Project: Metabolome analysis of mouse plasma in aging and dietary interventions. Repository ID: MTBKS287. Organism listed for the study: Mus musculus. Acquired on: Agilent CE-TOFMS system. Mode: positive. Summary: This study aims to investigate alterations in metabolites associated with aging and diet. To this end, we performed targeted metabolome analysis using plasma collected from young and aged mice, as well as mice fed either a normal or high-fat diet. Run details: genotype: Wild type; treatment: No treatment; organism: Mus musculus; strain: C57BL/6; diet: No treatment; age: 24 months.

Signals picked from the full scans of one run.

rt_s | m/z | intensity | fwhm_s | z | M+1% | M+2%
1965 | 162.990 | 3.8e3 | 8 | - | - | -
1965 | 97.216 | 2.3e3 | 8 | - | - | -
1966 | 64.942 | 2.3e3 | 5 | - | - | -
1966 | 67.011 | 3.0e3 | 4 | - | - | -
1966 | 83.149 | 2.6e3 | 12 | - | - | -
1966 | 67.380 | 2.4e3 | 3 | - | - | -
1967 | 66.399 | 5.9e3 | 7 | - | - | -
1970 | 487.365 | 3.1e3 | 4 | - | - | -
1970 | 97.211 | 2.3e3 | 5 | - | - | -
1971 | 64.979 | 2.7e3 | 7 | - | - | -
1972 | 93.050 | 3.4e3 | 4 | - | - | -
1972 | 66.681 | 4.4e3 | 7 | - | - | -
1972 | 101.013 | 2.4e3 | 12 | - | - | -
1973 | 425.212 | 6.3e3 | 7 | - | - | -
1974 | 66.987 | 3.1e3 | 7 | - | - | -
1975 | 162.990 | 4.2e3 | 17 | - | - | -
1975 | 182.032 | 2.9e3 | 5 | - | - | -
1976 | 66.964 | 3.1e3 | 7 | - | - | -
1976 | 55.037 | 1.0e4 | 7 | - | - | -
1978 | 101.009 | 2.7e3 | 15 | - | - | -
1978 | 93.053 | 3.4e3 | 9 | - | - | -
1979 | 107.072 | 3.5e3 | 18 | - | - | -
1979 | 182.038 | 2.7e3 | 3 | - | - | -
1979 | 67.446 | 2.4e3 | 9 | - | - | -
1980 | 68.998 | 5.4e3 | 59 | - | - | -
1980 | 116.997 | 5.2e3 | 16 | - | - | -
1981 | 162.995 | 3.7e3 | 8 | - | - | -
1981 | 182.032 | 3.3e3 | 11 | - | - | -
1983 | 66.587 | 4.7e3 | 6 | - | - | -
1983 | 385.298 | 2.3e3 | 21 | - | - | -
1984 | 84.962 | 2.9e3 | 123 | - | - | -
1985 | 66.606 | 4.8e3 | 7 | - | - | -
1985 | 84.077 | 2.4e3 | 87 | - | - | -
1986 | 66.183 | 1.3e4 | 9 | - | - | -
1986 | 129.029 | 1.0e4 | 5 | - | - | -
1986 | 66.813 | 3.5e3 | 6 | - | - | -
1986 | 267.228 | 2.4e3 | 8 | - | - | -
1987 | 51.106 | 2.3e3 | 82 | - | - | -
1988 | 487.366 | 2.8e3 | 11 | 1 | 31 | -
1988 | 67.427 | 2.3e3 | 4 | - | - | -
